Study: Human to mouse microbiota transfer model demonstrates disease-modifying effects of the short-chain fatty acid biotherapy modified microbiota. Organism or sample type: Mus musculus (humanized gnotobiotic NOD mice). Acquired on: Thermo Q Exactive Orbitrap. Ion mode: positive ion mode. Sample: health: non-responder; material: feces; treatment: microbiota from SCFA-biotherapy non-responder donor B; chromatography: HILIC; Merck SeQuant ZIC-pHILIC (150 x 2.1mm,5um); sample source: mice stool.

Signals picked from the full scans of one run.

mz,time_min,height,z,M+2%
301.1528,15.24,1.1e7,1,-
134.0450,15.27,2.3e7,1,-
329.1717,15.34,1.1e7,1,-
118.0864,15.36,5.5e8,1,-
266.1238,15.36,1.3e8,1,-
101.0598,15.36,5.7e7,1,-
176.1034,15.37,4.4e8,1,1
100.0758,15.37,2.6e7,1,-
104.0707,15.40,8.4e7,1,-
493.2819,15.40,4.1e7,-,-
87.0441,15.42,7.3e6,-,-
345.1651,15.45,7.1e6,1,-
212.1217,15.46,1.4e7,1,-
494.2851,15.46,1.4e7,-,-
234.1342,15.48,6.8e6,-,-
198.0978,15.49,1.7e7,1,-
252.1082,15.54,2.2e7,-,-
219.0271,15.55,1.3e7,-,-
243.1080,15.55,9.6e6,-,-
146.0815,15.57,1.5e7,1,-
281.0638,15.60,6.8e6,-,-
434.1898,15.65,1.9e7,1,10
337.1608,15.65,1.1e7,-,-
275.1605,15.65,1.0e7,-,-
303.1669,15.69,1.5e7,-,-
408.1659,15.71,7.9e6,-,-
134.0815,15.74,8.5e6,1,-
164.0923,15.77,3.3e7,1,-
315.1555,15.81,7.0e7,1,2
371.1817,15.81,1.7e7,1,-
298.1040,15.83,6.3e6,1,-
323.1453,15.84,9.4e6,1,-
159.0769,15.87,3.8e7,1,-
176.1035,15.89,1.1e8,1,-
192.1601,15.89,2.1e7,1,-
214.0595,15.89,1.7e7,1,6
311.1607,15.89,1.0e7,1,-
370.1727,15.94,6.8e6,-,-
106.0501,15.95,9.0e6,-,-
230.1868,16.01,7.5e7,-,-
281.1501,16.07,2.2e7,1,-
375.1765,16.09,2.2e7,1,4
231.1906,16.12,9.4e6,-,-
427.2447,16.13,1.2e7,1,-
246.1566,16.13,1.0e7,1,-
381.0799,16.15,1.0e7,-,-
218.1504,16.15,6.7e6,-,-
288.0938,16.15,6.3e6,-,-
360.1492,16.21,1.1e7,-,-
134.0815,16.23,4.5e7,-,-
329.1712,16.23,2.2e7,1,2
116.0708,16.23,1.1e7,1,-
304.1872,16.27,9.0e6,1,-
383.2296,16.43,1.2e7,1,-
262.1401,16.46,7.8e6,1,-
168.0297,16.52,2.2e7,-,-
276.1195,16.53,2.8e7,-,-
180.0872,16.53,9.7e6,1,-
297.1449,16.55,1.2e8,1,2
263.1606,16.56,8.2e6,1,-
369.2139,16.61,1.1e7,-,-
301.1513,16.63,1.2e7,1,-
148.0972,16.63,6.9e6,1,-
94.9298,16.67,6.4e6,-,-
391.1714,16.76,8.8e7,1,4
249.1450,16.76,9.0e6,-,-
176.8758,16.78,8.3e6,-,-
202.1319,16.81,9.1e6,-,-
219.1345,16.85,3.5e7,1,-
247.1406,16.87,1.9e7,1,-
522.2039,16.87,8.8e6,1,-
232.1410,16.90,7.7e6,-,-
448.2047,16.93,1.5e7,1,5
250.0515,16.93,6.3e6,-,-
291.1676,17.01,7.2e6,1,-
265.1300,17.07,8.2e6,1,-
357.1176,17.10,9.4e6,1,10
319.1617,17.11,4.3e7,1,2
187.1447,17.13,1.3e7,-,-
452.2248,17.14,7.9e6,1,-
146.1543,17.28,3.8e7,-,-
357.1658,17.43,9.9e6,1,4
366.1412,17.48,1.7e7,-,-
309.1661,17.50,2.8e7,1,-
216.1474,17.51,1.1e7,2,-
301.1512,17.60,1.1e7,1,-
291.1556,17.63,6.3e6,-,-
404.2148,17.68,9.7e6,-,-
205.1189,17.70,3.0e7,1,1
321.1774,17.70,9.7e6,1,-
235.1294,17.71,7.4e6,-,-
276.1195,17.85,9.0e6,-,-
456.2206,17.88,7.3e6,1,-
148.1334,18.08,8.3e8,1,-
294.1816,18.10,9.4e6,-,-
481.2147,18.10,6.8e6,1,-
220.1548,18.16,7.3e6,1,-
337.1722,18.22,1.6e7,1,-
246.1816,18.35,1.7e8,1,-
247.1656,18.66,1.0e7,1,-
159.1497,18.75,7.2e6,1,-
375.2130,18.85,9.9e6,-,-
355.2233,18.86,1.0e7,-,-
133.0975,19.00,7.5e6,-,-
351.1765,19.11,1.8e7,-,-
183.1134,19.14,6.2e6,-,-
346.1767,19.33,6.7e6,1,-
319.1620,19.50,7.8e6,1,-
226.1555,19.53,3.3e7,1,1
212.1399,19.77,9.0e7,1,1
145.1338,19.77,8.1e7,1,-
340.2599,19.77,4.0e7,2,-
237.1603,19.77,2.6e7,-,-
315.1708,19.77,2.2e7,1,-
227.1759,19.77,1.0e7,-,-
267.1711,19.77,7.9e6,1,-
128.1072,19.78,1.2e7,-,-
195.1134,19.78,1.1e7,-,-
151.6259,19.99,6.8e6,2,-
375.1918,20.00,5.1e7,1,3
227.1396,20.00,3.1e7,-,-
341.2074,20.00,2.1e7,1,-
252.1711,20.08,9.2e6,1,-
361.1973,20.13,1.7e7,1,-
370.2337,20.15,6.6e6,1,-
197.1291,20.23,6.4e6,-,-
356.2183,20.30,9.3e6,1,-
398.1924,20.34,1.2e7,1,-
294.1816,20.35,1.2e7,1,-
342.2025,20.35,8.2e6,1,-
309.1660,20.37,6.7e6,-,-
104.1071,20.38,1.6e7,-,-
238.1554,20.43,1.8e7,1,-
253.1551,20.49,3.9e7,1,-
236.1498,20.63,2.3e7,1,-
315.1552,20.63,7.1e6,-,-
367.2343,20.67,6.9e6,1,-
104.1071,20.68,1.3e8,1,-
341.2191,20.68,6.4e6,1,-
257.1501,20.74,2.7e7,1,-
223.1447,20.74,2.1e7,1,-
131.1182,20.76,1.4e8,1,-
114.0916,20.76,2.4e7,1,-
331.1661,20.76,9.0e6,-,-
175.1446,20.76,6.4e6,1,-
203.1509,20.82,7.5e7,1,-
354.2026,20.85,7.1e6,1,-
328.1871,20.88,7.1e7,1,2
292.1666,20.88,1.5e7,1,-
120.1022,20.88,1.0e7,1,-
382.1978,20.93,1.1e7,-,-
266.1604,20.95,1.9e8,1,3
391.1870,20.95,3.0e7,1,-
205.1553,20.95,3.0e7,1,-
414.2029,20.95,2.5e7,-,-
353.2187,20.95,1.9e7,1,-
347.1817,20.95,1.4e7,1,-
183.1134,20.95,1.2e7,1,-
298.1900,20.95,6.4e6,1,-
317.1710,20.96,2.9e7,1,3
270.1442,20.96,6.4e6,-,-
323.1601,20.96,6.3e6,-,-
358.1977,20.98,1.3e7,-,-
383.2291,20.98,1.3e7,-,-
343.1867,20.98,1.3e7,1,-
150.1128,20.99,7.1e6,1,-
415.2063,20.99,6.9e6,-,-
341.1711,21.01,6.7e6,1,-
447.2570,21.04,3.5e7,1,-
400.2083,21.06,5.0e7,1,4
287.1605,21.06,3.0e7,-,-
388.2081,21.06,8.6e6,1,-
329.2188,21.07,4.8e7,1,2
189.1603,21.07,2.1e7,1,-
313.1762,21.09,2.7e7,1,-
365.1824,21.13,2.8e7,-,-
418.2190,21.13,1.8e7,1,5
239.1395,21.18,2.5e8,1,1
311.1606,21.18,1.4e7,1,-
278.1504,21.18,1.3e7,-,-
213.1239,21.20,2.1e8,1,1
344.1820,21.20,2.3e7,1,-
269.1501,21.20,1.4e7,1,-
383.1938,21.20,6.6e6,-,-
243.1344,21.21,4.8e7,1,1
305.1613,21.27,1.7e7,-,-
398.1924,21.27,6.9e6,-,-
314.1718,21.29,9.7e6,-,-
417.1866,21.29,9.3e6,1,-
434.2139,21.35,3.6e7,1,4
299.1605,21.40,9.1e7,1,2
363.1764,21.40,4.0e7,1,-
329.1711,21.40,2.6e7,-,-
333.1659,21.41,1.9e8,1,3
246.1816,21.43,7.8e7,1,1
273.1448,21.43,6.0e7,1,-
381.1873,21.46,9.2e6,-,-
289.1517,21.51,1.1e7,1,-
225.1239,21.52,1.4e7,-,-
285.1449,21.54,6.3e6,-,-
319.1619,21.55,9.0e7,1,3
301.1398,21.55,1.5e7,1,-
197.1291,21.55,1.0e7,-,-
303.1553,21.58,4.2e8,1,-
360.1651,21.58,1.8e7,1,-
407.1295,21.58,1.0e7,-,-
180.0872,21.60,1.0e7,-,-
399.1883,21.60,9.0e6,1,-
182.1028,21.60,7.4e6,-,-
123.0406,21.60,6.5e6,-,-
161.1289,21.69,1.5e7,1,3
259.1292,21.76,2.1e7,1,-
376.1721,21.79,1.2e7,1,-
276.1560,21.79,7.7e6,1,-
229.1188,21.89,3.4e7,-,-
349.1609,21.92,7.3e7,1,-
289.1396,21.95,2.0e7,1,-
219.1344,21.95,1.7e7,1,2
234.1342,21.95,8.8e6,-,-
319.1500,22.03,3.1e8,1,2
423.1243,22.06,9.8e6,1,8
199.1083,22.08,2.2e7,1,1
185.1402,22.14,1.1e7,1,-
147.1131,22.22,1.4e8,1,1
130.0865,22.22,4.0e7,1,1
378.1763,22.44,2.0e7,1,3
204.1349,22.58,1.0e7,-,-
250.1291,23.11,9.4e6,1,-
175.1194,23.46,3.5e8,1,-
185.1278,23.46,1.0e7,-,-
256.1015,23.99,2.5e7,-,-
132.1134,23.99,1.3e7,-,-
255.0977,24.04,2.1e8,-,-
123.0555,24.04,8.1e7,1,-
218.1141,24.13,8.9e6,-,-
212.0955,27.16,9.0e7,1,4
276.1962,27.43,4.9e7,-,-
227.1759,27.46,1.2e8,1,-
239.1283,27.46,1.1e7,1,-
471.3741,27.48,1.2e7,1,-
163.0757,27.48,9.9e6,-,-
341.2628,27.49,3.3e7,-,-
455.3501,27.49,9.7e6,1,-
277.1997,27.49,9.4e6,-,-
200.2015,27.49,6.2e6,-,-
340.2597,27.55,3.2e8,-,-
453.3442,27.55,2.2e8,1,-
470.3708,27.55,4.0e7,-,-
679.5119,28.37,7.5e7,1,10
696.5387,28.37,8.9e6,-,-
340.7613,28.42,1.3e8,-,-
453.8458,28.43,6.3e6,-,-
